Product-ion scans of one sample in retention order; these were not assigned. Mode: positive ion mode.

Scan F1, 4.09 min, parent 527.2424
data = [(177.115, 663), (199.127, 999), (221.135, 822), (243.146, 747), (265.165, 814), (272.138, 587), (309.191, 663), (503.972, 554), (516.796, 554), (522.816, 554)]

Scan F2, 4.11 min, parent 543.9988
data = [(124.082, 545), (133.088, 579), (177.111, 644), (199.124, 999), (221.138, 913), (243.153, 402), (281.847, 303), (309.197, 290), (390.982, 294), (498.497, 437)]

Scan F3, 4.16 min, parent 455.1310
data = [(133.089, 512), (146.093, 427), (157.022, 504), (180.102, 444), (185.807, 470), (213.049, 521), (217.879, 418), (366.962, 427), (453.214, 999), (453.272, 606)]

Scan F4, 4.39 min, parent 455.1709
data = [(109.029, 999), (115.054, 960), (171.107, 862), (188.117, 999), (225.101, 882), (247.023, 882), (311.228, 901), (364.174, 960), (396.235, 980), (397.214, 960)]

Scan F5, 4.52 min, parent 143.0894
data = [(102.036, 500), (102.058, 362), (103.023, 470), (103.954, 999), (104.009, 509), (112.027, 519), (131.960, 362)]

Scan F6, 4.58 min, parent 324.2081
data = [(158.928, 518), (171.134, 556), (257.988, 531), (262.140, 594), (267.267, 999), (276.826, 468), (279.072, 556), (285.280, 885), (286.293, 493), (307.195, 569)]

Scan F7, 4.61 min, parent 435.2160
data = [(223.133, 327), (269.020, 281), (282.175, 251), (289.106, 257), (325.169, 275), (358.352, 245), (383.345, 298), (390.979, 292), (433.192, 251), (433.258, 999)]

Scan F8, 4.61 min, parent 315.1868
data = [(82.957, 749), (147.032, 787), (209.044, 845), (209.116, 615), (213.003, 903), (249.227, 980), (275.181, 787), (295.275, 730), (296.276, 749), (301.330, 999)]

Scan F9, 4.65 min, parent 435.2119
data = [(255.304, 422), (285.141, 288), (311.145, 396), (314.210, 302), (315.120, 315), (324.187, 335), (339.034, 315), (348.214, 315), (377.223, 309), (433.256, 999)]

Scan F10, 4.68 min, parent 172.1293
data = [(115.034, 817), (115.942, 654), (128.105, 853), (128.949, 636), (129.096, 999), (135.080, 708), (146.117, 636), (149.119, 563), (155.107, 835), (155.965, 835)]

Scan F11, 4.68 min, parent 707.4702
data = [(199.122, 559), (360.106, 596), (365.281, 999), (540.171, 651), (696.863, 568), (697.194, 596), (697.630, 578), (697.772, 578), (705.017, 586), (705.416, 798)]

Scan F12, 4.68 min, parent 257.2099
data = [(97.103, 734), (127.964, 656), (170.172, 702), (175.029, 702), (185.155, 999), (195.122, 843), (223.048, 640), (228.041, 858), (244.119, 734), (246.153, 718)]

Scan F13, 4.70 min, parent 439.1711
data = [(141.093, 704), (184.993, 802), (227.131, 884), (231.806, 835), (275.003, 688), (319.170, 966), (369.175, 753), (406.225, 999), (437.274, 949), (437.307, 999)]

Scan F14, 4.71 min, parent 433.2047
data = [(115.036, 611), (116.039, 540), (174.902, 529), (211.068, 588), (226.140, 623), (339.243, 646), (375.132, 552), (388.254, 670), (428.671, 529), (431.241, 999)]

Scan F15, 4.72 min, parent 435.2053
data = [(155.109, 786), (332.149, 999), (353.200, 770), (365.213, 770), (375.745, 754), (386.128, 721), (418.312, 803), (423.795, 835), (433.182, 754), (433.286, 835)]

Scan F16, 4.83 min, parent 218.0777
data = [(105.069, 619), (126.973, 802), (167.087, 999), (175.016, 478), (177.006, 732), (192.999, 352), (198.146, 281), (200.143, 690), (203.101, 338)]

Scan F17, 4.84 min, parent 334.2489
data = [(137.062, 313), (185.023, 257), (224.250, 262), (229.045, 285), (267.857, 262), (281.267, 268), (298.277, 363), (315.353, 268), (316.282, 999), (319.156, 251)]

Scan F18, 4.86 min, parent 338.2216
data = [(127.150, 684), (130.086, 759), (168.079, 925), (192.107, 703), (201.979, 833), (261.181, 999), (275.755, 795), (277.178, 833), (283.119, 962), (290.698, 833)]

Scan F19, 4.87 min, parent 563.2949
data = [(189.085, 578), (233.150, 578), (310.293, 578), (327.110, 723), (337.167, 657), (365.255, 815), (393.064, 880), (410.261, 578), (475.226, 578), (561.343, 999)]

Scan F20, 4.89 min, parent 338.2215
data = [(81.961, 762), (125.026, 678), (164.117, 711), (205.196, 711), (244.990, 745), (251.135, 762), (257.244, 914), (277.181, 711), (284.098, 982), (295.200, 999)]

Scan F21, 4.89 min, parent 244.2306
data = [(130.086, 632), (131.109, 795), (171.022, 918), (178.877, 999), (189.132, 918), (194.772, 122), (199.996, 938), (223.199, 612), (227.254, 571), (242.139, 958)]

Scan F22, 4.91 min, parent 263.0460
data = [(129.067, 597), (132.041, 574), (155.821, 666), (190.072, 563), (205.133, 574), (206.089, 850), (219.094, 643), (221.097, 597), (261.098, 494), (261.140, 999)]

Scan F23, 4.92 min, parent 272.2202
data = [(107.086, 170), (159.122, 143), (168.944, 135), (219.222, 122), (220.068, 130), (224.241, 204), (230.871, 127), (236.239, 178), (254.247, 999), (255.252, 270)]

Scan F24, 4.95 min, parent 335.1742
data = [(156.948, 555), (184.142, 543), (202.891, 604), (254.253, 568), (263.004, 592), (267.011, 555), (297.145, 728), (317.328, 654), (333.158, 493), (333.202, 999)]

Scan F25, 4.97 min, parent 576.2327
data = [(102.065, 779), (165.090, 914), (177.109, 999), (265.138, 762), (291.160, 830), (363.218, 779), (415.136, 914), (489.713, 830), (573.340, 796), (573.421, 999)]

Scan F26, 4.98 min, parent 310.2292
data = [(135.011, 963), (176.012, 727), (211.118, 836), (213.952, 927), (215.103, 890), (219.069, 999), (245.283, 963), (251.119, 799), (277.135, 890), (293.208, 908)]

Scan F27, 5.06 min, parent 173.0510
data = [(115.040, 645), (120.023, 375), (133.074, 832), (154.063, 999), (171.067, 624)]

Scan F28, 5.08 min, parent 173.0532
data = [(131.010, 412), (132.007, 999), (141.967, 462)]

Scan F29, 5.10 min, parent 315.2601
data = [(123.877, 623), (134.995, 727), (145.097, 597), (207.168, 636), (227.210, 999), (256.984, 636), (268.324, 688), (289.050, 662), (298.267, 623), (313.274, 766)]

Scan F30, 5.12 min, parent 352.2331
data = [(130.907, 661), (150.020, 919), (172.112, 661), (178.891, 709), (183.067, 741), (290.134, 870), (295.275, 789), (309.115, 596), (320.029, 999), (337.254, 806)]

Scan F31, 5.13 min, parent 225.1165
data = [(113.902, 677), (141.068, 822), (152.060, 838), (157.963, 854), (179.155, 999), (182.956, 580), (194.129, 886), (200.975, 483), (209.152, 516), (219.179, 660)]

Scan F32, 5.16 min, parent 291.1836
data = [(105.086, 162), (107.086, 236), (140.106, 217), (142.152, 236), (146.116, 358), (160.134, 999), (161.136, 192), (224.081, 206), (273.214, 277), (289.212, 173)]

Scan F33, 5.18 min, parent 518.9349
data = [(221.998, 653), (234.791, 679), (243.160, 628), (283.120, 615), (322.218, 615), (337.993, 640), (386.964, 564), (419.026, 640), (517.272, 935), (517.312, 999)]

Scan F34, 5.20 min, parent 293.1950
data = [(102.089, 215), (160.080, 280), (160.134, 999), (163.983, 275), (228.860, 200), (253.082, 280), (273.212, 260), (273.245, 220), (288.060, 245), (291.194, 410)]

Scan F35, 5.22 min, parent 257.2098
data = [(96.876, 785), (121.100, 657), (131.001, 528), (133.145, 628), (156.934, 643), (156.999, 542), (162.159, 542), (195.924, 999), (237.212, 771), (255.137, 557)]

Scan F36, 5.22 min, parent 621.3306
data = [(167.106, 406), (215.130, 406), (267.175, 483), (294.928, 406), (367.134, 508), (369.131, 474), (376.735, 432), (468.073, 474), (619.322, 601), (619.384, 999)]

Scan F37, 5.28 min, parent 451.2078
data = [(257.936, 427), (269.277, 468), (273.275, 427), (275.196, 593), (293.993, 614), (325.796, 437), (335.304, 739), (364.034, 458), (393.306, 999), (417.928, 697)]

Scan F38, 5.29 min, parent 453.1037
data = [(178.073, 698), (185.086, 999), (206.957, 745), (226.971, 603), (245.135, 650), (332.954, 745), (341.246, 713), (349.019, 856), (407.127, 872), (450.109, 983)]

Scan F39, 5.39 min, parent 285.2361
data = [(98.958, 614), (103.075, 530), (113.059, 482), (137.997, 819), (196.157, 638), (198.051, 734), (265.209, 542), (268.261, 999), (270.283, 542), (270.318, 530)]

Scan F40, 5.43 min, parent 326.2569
data = [(115.073, 393), (131.111, 360), (165.163, 410), (167.141, 450), (258.068, 344), (268.160, 377), (285.278, 999), (286.300, 410), (303.287, 401), (308.290, 385)]

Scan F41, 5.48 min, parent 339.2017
data = [(154.945, 688), (183.103, 739), (199.912, 610), (224.101, 661), (277.215, 571), (293.109, 597), (296.159, 649), (309.866, 571), (337.107, 752), (337.235, 999)]

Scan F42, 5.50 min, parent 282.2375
data = [(106.068, 511), (116.135, 568), (117.093, 568), (131.002, 545), (223.131, 579), (240.048, 534), (252.272, 522), (263.938, 658), (264.266, 602), (265.250, 999)]

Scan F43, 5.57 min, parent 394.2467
data = [(95.051, 842), (106.138, 799), (110.069, 956), (149.024, 685), (156.078, 999), (319.061, 628), (349.319, 600), (355.944, 671), (356.158, 771), (381.818, 628)]

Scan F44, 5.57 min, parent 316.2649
data = [(102.894, 749), (103.871, 889), (105.032, 889), (149.062, 827), (212.972, 967), (242.075, 999), (260.167, 967), (263.238, 749), (293.038, 749), (313.013, 811)]

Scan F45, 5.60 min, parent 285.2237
data = [(127.148, 815), (139.115, 999), (153.131, 799), (167.149, 949), (199.170, 832), (237.037, 766), (251.186, 749), (273.880, 732), (282.943, 766), (283.060, 699)]

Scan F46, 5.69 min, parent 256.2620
data = [(104.139, 523), (138.049, 999), (194.007, 571), (201.045, 492), (201.929, 460)]

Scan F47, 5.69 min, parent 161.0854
data = [(87.866, 807), (98.935, 409), (121.983, 385), (126.967, 373), (133.076, 385), (135.101, 494), (144.099, 506), (146.083, 999)]

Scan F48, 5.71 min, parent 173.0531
data = [(85.056, 842), (111.056, 999), (159.087, 686)]

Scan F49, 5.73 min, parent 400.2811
data = [(135.000, 240), (222.253, 267), (246.995, 294), (281.249, 999), (285.278, 224), (307.076, 219), (342.059, 283), (343.135, 283), (358.152, 240), (398.256, 240)]

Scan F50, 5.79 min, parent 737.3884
data = [(190.120, 749), (217.122, 702), (369.198, 687), (443.098, 718), (554.130, 999), (571.666, 734), (594.161, 858), (597.221, 890), (638.306, 858), (695.202, 718)]

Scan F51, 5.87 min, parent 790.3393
data = [(124.065, 300), (160.126, 364), (277.115, 323), (284.168, 323), (318.272, 306), (353.204, 294), (421.338, 999), (422.342, 664), (677.383, 312), (788.427, 335)]

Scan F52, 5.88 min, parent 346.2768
data = [(176.788, 650), (211.759, 888), (287.124, 650), (289.163, 666), (303.271, 856), (307.168, 587), (307.258, 682), (310.308, 999), (328.336, 824), (344.220, 841)]

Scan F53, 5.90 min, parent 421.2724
data = [(196.206, 698), (213.881, 729), (296.298, 809), (308.784, 714), (318.275, 999), (319.099, 745), (319.277, 761), (362.065, 777), (389.774, 682), (398.198, 841)]

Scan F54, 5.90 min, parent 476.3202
data = [(112.062, 818), (135.118, 726), (171.133, 726), (218.144, 999), (307.108, 757), (319.160, 787), (338.178, 863), (353.125, 711), (426.307, 878), (459.916, 878)]

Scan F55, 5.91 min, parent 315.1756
data = [(127.109, 833), (131.069, 770), (193.116, 978), (214.988, 853), (255.107, 728), (285.060, 853), (297.306, 936), (299.348, 999), (313.202, 853), (313.315, 936)]

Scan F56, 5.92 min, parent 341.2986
data = [(163.075, 621), (221.093, 694), (269.174, 524), (279.069, 548), (292.924, 548), (296.294, 999), (301.161, 548), (309.365, 621), (314.217, 560), (333.802, 463)]

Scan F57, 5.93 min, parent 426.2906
data = [(80.070, 926), (121.085, 981), (219.009, 944), (271.087, 926), (304.936, 926), (307.270, 962), (314.203, 944), (342.126, 999), (347.176, 890), (415.214, 854)]

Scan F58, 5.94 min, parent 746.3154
data = [(135.005, 691), (149.096, 730), (155.110, 704), (227.001, 627), (227.214, 666), (393.219, 627), (680.395, 640), (726.452, 820), (743.188, 845), (743.448, 999)]

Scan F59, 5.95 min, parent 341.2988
data = [(98.991, 951), (183.989, 709), (186.799, 661), (210.903, 757), (239.252, 999), (240.232, 709), (258.084, 693), (296.302, 628), (296.340, 967), (305.180, 628)]

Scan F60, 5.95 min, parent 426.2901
data = [(231.124, 596), (307.261, 999), (322.303, 709), (324.317, 774), (337.162, 709), (345.184, 789), (351.139, 774), (385.200, 661), (403.220, 612), (411.759, 951)]

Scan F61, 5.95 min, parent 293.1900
data = [(98.112, 265), (140.054, 337), (142.119, 496), (143.127, 304), (160.134, 999), (245.160, 271), (273.212, 265), (275.194, 298), (287.215, 344), (291.228, 331)]

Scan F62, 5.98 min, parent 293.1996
data = [(116.108, 92), (140.111, 140), (142.122, 204), (160.132, 999), (161.133, 110), (220.138, 94), (233.079, 101), (265.222, 108), (273.217, 92), (274.224, 105)]

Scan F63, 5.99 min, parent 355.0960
data = [(170.205, 247), (269.246, 309), (295.290, 217), (296.299, 506), (313.180, 999), (314.186, 334), (331.197, 606), (331.306, 205), (333.181, 222), (338.343, 242)]

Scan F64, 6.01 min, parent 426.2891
data = [(99.080, 632), (109.101, 632), (175.107, 746), (307.264, 999), (308.309, 645), (322.314, 670), (331.755, 721), (376.066, 734), (385.196, 620), (419.295, 696)]

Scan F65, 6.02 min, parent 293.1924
data = [(101.101, 198), (112.119, 224), (159.968, 163), (160.134, 999), (161.134, 323), (220.901, 163), (221.215, 163), (235.052, 175), (273.217, 171), (282.949, 160)]

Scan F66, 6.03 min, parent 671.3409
data = [(309.177, 509), (324.124, 491), (345.049, 481), (357.150, 999), (357.217, 481), (375.218, 491), (476.783, 500), (604.701, 563), (605.408, 545), (669.432, 636)]

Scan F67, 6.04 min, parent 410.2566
data = [(131.026, 532), (132.101, 999), (313.905, 423), (323.234, 500), (326.939, 500), (350.336, 467), (351.723, 554), (371.162, 727), (391.691, 423), (392.807, 543)]

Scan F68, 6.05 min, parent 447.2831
data = [(223.131, 888), (254.940, 851), (322.307, 833), (327.973, 888), (341.084, 740), (364.126, 925), (365.106, 777), (365.132, 999), (366.129, 777), (445.310, 981)]

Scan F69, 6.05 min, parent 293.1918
data = [(123.017, 178), (140.106, 140), (142.123, 140), (146.111, 157), (160.134, 999), (161.140, 285), (175.147, 165), (237.224, 178), (273.222, 235), (277.212, 190)]

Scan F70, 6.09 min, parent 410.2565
data = [(114.090, 635), (132.102, 681), (135.129, 999), (193.113, 666), (242.005, 802), (307.043, 681), (321.029, 696), (341.149, 681), (351.304, 726), (371.153, 711)]

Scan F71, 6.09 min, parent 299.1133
data = [(111.084, 378), (169.121, 310), (181.849, 348), (195.170, 401), (225.090, 303), (239.240, 295), (240.244, 356), (257.250, 999), (260.156, 272), (263.149, 318)]

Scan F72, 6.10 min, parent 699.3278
data = [(131.075, 746), (133.090, 809), (135.004, 645), (176.941, 683), (243.146, 759), (325.687, 696), (359.239, 860), (378.463, 999), (489.263, 809), (653.281, 658)]

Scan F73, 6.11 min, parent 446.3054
data = [(238.150, 595), (262.979, 559), (283.258, 999), (331.257, 559), (357.147, 738), (360.155, 559), (378.325, 571), (403.124, 607), (426.126, 702), (444.369, 654)]

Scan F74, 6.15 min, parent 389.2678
data = [(132.101, 999), (189.968, 324), (200.895, 311), (267.058, 384), (283.259, 509), (284.266, 470), (328.227, 258), (331.954, 298), (373.304, 258), (387.135, 278)]

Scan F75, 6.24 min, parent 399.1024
data = [(145.937, 110), (199.012, 113), (250.770, 150), (261.147, 113), (283.264, 999), (283.301, 130), (310.317, 113), (319.216, 115), (338.742, 98), (363.221, 98)]

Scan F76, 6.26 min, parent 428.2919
data = [(249.188, 155), (281.243, 170), (309.276, 999), (309.330, 393), (310.285, 226), (311.302, 182), (312.076, 151), (323.654, 179), (367.138, 164), (428.293, 164)]

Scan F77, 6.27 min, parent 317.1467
data = [(149.132, 241), (196.974, 212), (261.933, 34), (262.264, 241), (287.211, 258), (314.114, 218), (314.344, 459), (315.184, 109), (315.225, 999)]

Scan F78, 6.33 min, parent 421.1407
data = [(107.072, 68), (128.073, 76), (149.022, 64), (235.167, 73), (299.283, 60), (314.306, 65), (341.266, 999), (342.271, 351), (342.305, 69), (419.286, 65)]

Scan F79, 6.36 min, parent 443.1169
data = [(146.935, 352), (186.211, 338), (195.117, 302), (257.241, 295), (309.286, 295), (363.307, 999), (364.146, 345), (364.315, 374), (409.981, 496), (441.367, 323)]

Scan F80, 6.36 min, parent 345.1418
data = [(163.084, 312), (164.077, 280), (185.013, 352), (248.070, 296), (273.050, 320), (285.183, 408), (325.348, 400), (327.200, 999), (328.204, 647), (329.196, 344)]

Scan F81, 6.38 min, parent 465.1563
data = [(155.104, 98), (222.970, 115), (227.196, 72), (385.292, 999), (386.293, 235), (391.028, 74), (411.816, 80), (418.212, 80), (419.186, 100), (463.292, 83)]

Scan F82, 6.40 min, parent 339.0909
data = [(142.933, 777), (203.105, 925), (221.119, 925), (269.913, 870), (275.274, 795), (277.106, 795), (297.174, 814), (301.147, 795), (333.216, 999), (339.092, 777)]

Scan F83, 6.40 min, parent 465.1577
data = [(132.108, 121), (195.098, 114), (234.004, 138), (366.154, 142), (371.167, 128), (385.291, 999), (386.297, 342), (389.224, 135), (463.268, 214), (463.297, 150)]

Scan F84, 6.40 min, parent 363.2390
data = [(105.031, 377), (133.084, 644), (195.123, 666), (232.069, 455), (243.100, 433), (273.205, 488), (301.145, 999), (302.147, 444), (302.179, 444), (303.689, 366)]

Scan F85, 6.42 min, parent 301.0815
data = [(123.121, 676), (189.007, 768), (193.033, 753), (193.199, 999), (228.064, 799), (240.998, 645), (257.244, 676), (259.249, 799), (263.237, 615), (285.284, 676)]

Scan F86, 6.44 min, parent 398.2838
data = [(151.096, 444), (296.288, 515), (309.275, 565), (310.302, 454), (339.161, 999), (355.188, 454), (360.174, 495), (382.763, 525), (394.273, 525), (396.188, 515)]

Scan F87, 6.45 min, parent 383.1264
data = [(77.089, 737), (233.168, 762), (249.256, 637), (280.225, 549), (281.882, 649), (283.263, 999), (321.242, 549), (347.146, 587), (353.140, 624), (359.223, 574)]

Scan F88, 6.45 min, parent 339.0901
data = [(109.106, 494), (142.940, 870), (156.978, 666), (177.052, 537), (183.134, 505), (250.017, 516), (276.719, 656), (301.138, 999), (337.111, 570), (337.179, 559)]

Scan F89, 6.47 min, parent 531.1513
data = [(102.857, 905), (105.068, 765), (155.099, 780), (271.918, 765), (331.139, 812), (363.248, 874), (453.371, 999), (493.690, 984), (505.108, 827), (514.055, 749)]

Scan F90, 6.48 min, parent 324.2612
data = [(167.139, 344), (167.881, 508), (185.043, 456), (195.104, 456), (221.102, 327), (247.081, 448), (267.266, 999), (285.276, 749), (286.284, 362), (324.259, 344)]

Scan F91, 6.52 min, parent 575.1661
data = [(142.939, 595), (168.011, 617), (236.125, 640), (280.077, 617), (447.263, 617), (455.338, 662), (495.390, 999), (497.417, 573), (526.501, 718), (573.406, 842)]

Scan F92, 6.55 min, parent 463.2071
data = [(210.922, 810), (237.118, 982), (270.311, 810), (273.991, 741), (292.993, 999), (311.210, 948), (374.704, 758), (376.185, 793), (425.343, 741), (441.071, 896)]

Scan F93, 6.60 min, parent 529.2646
data = [(133.085, 731), (166.098, 422), (253.134, 422), (291.234, 999), (317.015, 439), (360.215, 431), (403.228, 999), (467.816, 447), (526.813, 439), (527.179, 455)]

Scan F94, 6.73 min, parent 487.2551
data = [(182.102, 839), (259.119, 945), (271.158, 999), (356.192, 803), (383.156, 785), (401.168, 767), (416.114, 945), (423.698, 910), (429.979, 839), (485.323, 839)]

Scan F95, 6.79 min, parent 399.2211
data = [(142.144, 901), (252.829, 979), (307.179, 803), (309.275, 725), (311.318, 999), (329.242, 999), (335.292, 960), (337.898, 744), (339.099, 921), (369.331, 940)]

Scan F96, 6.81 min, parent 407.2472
data = [(133.087, 999), (177.114, 477), (211.147, 522), (236.842, 534), (239.141, 795), (240.153, 942), (257.046, 534), (304.202, 534), (341.269, 738), (405.251, 692)]

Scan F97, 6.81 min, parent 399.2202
data = [(210.113, 481), (272.038, 500), (285.848, 500), (306.256, 405), (325.068, 518), (341.982, 434), (355.214, 424), (388.844, 471), (397.289, 999), (397.330, 547)]

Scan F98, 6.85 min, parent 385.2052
data = [(142.936, 124), (238.152, 127), (261.065, 132), (280.032, 114), (341.210, 116), (349.419, 137), (366.371, 114), (378.950, 114), (383.182, 999), (383.698, 158)]

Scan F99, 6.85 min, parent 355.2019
data = [(92.082, 733), (142.943, 849), (297.229, 666), (314.166, 950), (315.310, 999), (331.299, 766), (339.302, 683), (351.825, 833), (353.320, 799), (355.197, 783)]

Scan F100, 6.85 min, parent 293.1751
data = [(107.081, 168), (142.119, 180), (144.126, 138), (160.133, 999), (161.135, 176), (196.110, 168), (220.093, 187), (273.165, 153), (273.216, 176), (291.134, 168)]

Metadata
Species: Homo sapiens
Acquired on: maXis
Clinical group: healthy
Material: skin swab
Extract: ethanol-water (1:1)
Method: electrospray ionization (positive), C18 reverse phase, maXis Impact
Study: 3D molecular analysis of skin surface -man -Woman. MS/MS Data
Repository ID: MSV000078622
